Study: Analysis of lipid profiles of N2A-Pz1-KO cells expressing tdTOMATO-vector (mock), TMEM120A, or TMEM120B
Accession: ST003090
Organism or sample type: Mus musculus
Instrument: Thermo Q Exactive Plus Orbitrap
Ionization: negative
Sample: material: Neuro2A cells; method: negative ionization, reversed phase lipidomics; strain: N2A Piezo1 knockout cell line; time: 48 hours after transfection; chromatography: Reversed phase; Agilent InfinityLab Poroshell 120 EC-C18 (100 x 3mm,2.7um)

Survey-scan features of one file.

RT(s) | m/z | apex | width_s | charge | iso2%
749 | 837.2812 | 9.5e4 | 17 | - | -
749 | 271.1915 | 7.1e4 | 8 | - | -
750 | 701.4387 | 2.9e5 | 10 | 1 | -
750 | 769.5044 | 2.0e5 | 10 | - | -
750 | 383.3165 | 1.7e5 | 11 | - | -
750 | 537.4882 | 1.7e5 | 13 | - | -
750 | 760.5516 | 1.3e5 | 10 | 1 | -
750 | 387.2730 | 1.3e5 | 15 | - | -
750 | 1261.7419 | 1.1e5 | 10 | - | -
750 | 265.0482 | 9.2e4 | 22 | - | -
750 | 989.5405 | 8.4e4 | 11 | - | -
750 | 776.3420 | 7.6e4 | 8 | - | -
751 | 886.5461 | 5.9e5 | 10 | - | -
751 | 223.0200 | 5.5e5 | 30 | - | -
751 | 1047.5424 | 2.6e5 | 11 | 1 | -
751 | 317.2502 | 2.1e5 | 48 | - | -
751 | 760.3477 | 1.6e5 | 12 | 1 | -
751 | 232.9753 | 1.2e5 | 30 | - | -
751 | 1295.2745 | 9.5e4 | 7 | - | -
751 | 947.5932 | 9.5e4 | 14 | - | -
751 | 211.1339 | 8.7e4 | 22 | - | -
751 | 993.5564 | 8.7e4 | 19 | - | -
751 | 508.4811 | 8.6e4 | 8 | - | -
751 | 1189.7885 | 7.7e4 | 8 | - | -
751 | 743.1399 | 7.5e4 | 12 | - | -
751 | 780.4819 | 2.0e5 | 13 | 1 | -
751 | 522.3221 | 1.5e5 | 15 | - | -
751 | 581.3636 | 1.4e5 | 13 | - | -
751 | 831.5289 | 6.6e4 | 8 | - | -
752 | 753.5440 | 6.9e5 | 12 | 1 | -
752 | 340.3299 | 2.1e5 | 16 | - | -
752 | 387.0260 | 2.0e5 | 16 | - | -
752 | 720.4826 | 1.7e5 | 8 | 1 | -
752 | 921.5536 | 1.2e5 | 24 | - | -
752 | 440.3234 | 1.0e5 | 10 | - | -
752 | 854.4990 | 1.0e5 | 9 | - | -
752 | 241.1445 | 7.7e4 | 4 | - | -
752 | 795.5674 | 7.0e4 | 9 | - | -
752 | 680.4966 | 6.7e4 | 8 | - | -
753 | 749.5273 | 6.9e5 | 13 | - | -
753 | 664.4191 | 4.1e5 | 20 | - | -
753 | 1408.8363 | 2.2e5 | 13 | 1 | -
753 | 507.4779 | 2.0e5 | 13 | - | -
753 | 611.4086 | 2.0e5 | 5 | - | -
753 | 1181.7446 | 1.9e5 | 10 | - | -
753 | 936.5556 | 1.7e5 | 26 | - | -
753 | 743.5561 | 1.4e5 | 9 | - | -
753 | 848.5696 | 1.4e5 | 12 | 1 | -
753 | 285.0355 | 1.4e5 | 24 | - | -
753 | 785.5359 | 1.2e5 | 10 | - | -
753 | 782.4484 | 1.1e5 | 13 | - | -
753 | 894.3054 | 1.1e5 | 16 | - | -
753 | 498.9695 | 1.0e5 | 10 | - | -
753 | 1027.5556 | 8.0e4 | 12 | - | -
753 | 223.0283 | 7.1e4 | 13 | - | -
753 | 766.5428 | 6.8e4 | 4 | - | -
753 | 229.9694 | 6.7e4 | 17 | - | -
754 | 832.5149 | 6.5e5 | 14 | - | -
754 | 739.5406 | 5.3e5 | 10 | - | -
754 | 821.5359 | 5.2e5 | 23 | - | -
754 | 497.3400 | 3.9e5 | 9 | 1 | 39
754 | 708.4469 | 2.7e5 | 15 | 1 | -
754 | 417.2984 | 2.7e5 | 10 | 1 | -
754 | 815.5549 | 2.6e5 | 12 | 1 | -
754 | 313.0783 | 1.7e5 | 12 | - | -
754 | 935.2577 | 1.6e5 | 13 | - | -
754 | 770.5066 | 9.7e4 | 11 | - | -
754 | 483.2619 | 8.3e4 | 11 | - | -
755 | 638.4273 | 1.1e5 | 7 | - | -
755 | 831.4977 | 1.0e5 | 15 | - | -
755 | 1042.7692 | 6.8e4 | 5 | - | -
755 | 510.9880 | 6.4e4 | 5 | - | -
756 | 1285.7649 | 6.0e5 | 9 | 1 | 32
756 | 655.4213 | 4.7e5 | 12 | 1 | -
756 | 834.3051 | 4.2e5 | 19 | - | -
756 | 646.4533 | 4.2e5 | 14 | 1 | -
756 | 941.5417 | 3.9e5 | 18 | - | -
756 | 361.2573 | 2.7e5 | 28 | - | -
756 | 778.5261 | 2.4e5 | 23 | 1 | -
756 | 960.7677 | 2.3e5 | 7 | 1 | -
756 | 739.4889 | 2.3e5 | 15 | 1 | -
756 | 1225.7447 | 1.4e5 | 9 | 1 | -
756 | 680.4158 | 1.3e5 | 8 | - | -
756 | 636.3880 | 1.3e5 | 22 | 1 | -
756 | 1367.7646 | 1.2e5 | 6 | 1 | -
756 | 379.2828 | 1.2e5 | 10 | - | -
756 | 733.9239 | 1.1e5 | 14 | - | -
756 | 397.3130 | 1.1e5 | 9 | - | -
756 | 761.5195 | 9.8e4 | 11 | - | -
756 | 454.4093 | 8.3e4 | 10 | - | -
756 | 901.5463 | 8.2e4 | 8 | - | -
756 | 773.5696 | 8.1e4 | 8 | - | -
756 | 1298.2489 | 8.0e4 | 9 | - | -
757 | 798.5341 | 3.2e5 | 14 | 1 | -
757 | 900.5221 | 2.5e5 | 10 | - | -
757 | 441.3199 | 2.5e5 | 11 | - | -
757 | 722.4980 | 2.1e5 | 5 | - | -
757 | 712.4701 | 2.1e5 | 11 | 1 | -
757 | 549.3919 | 1.0e5 | 9 | - | -
757 | 1410.8423 | 8.4e4 | 11 | - | -
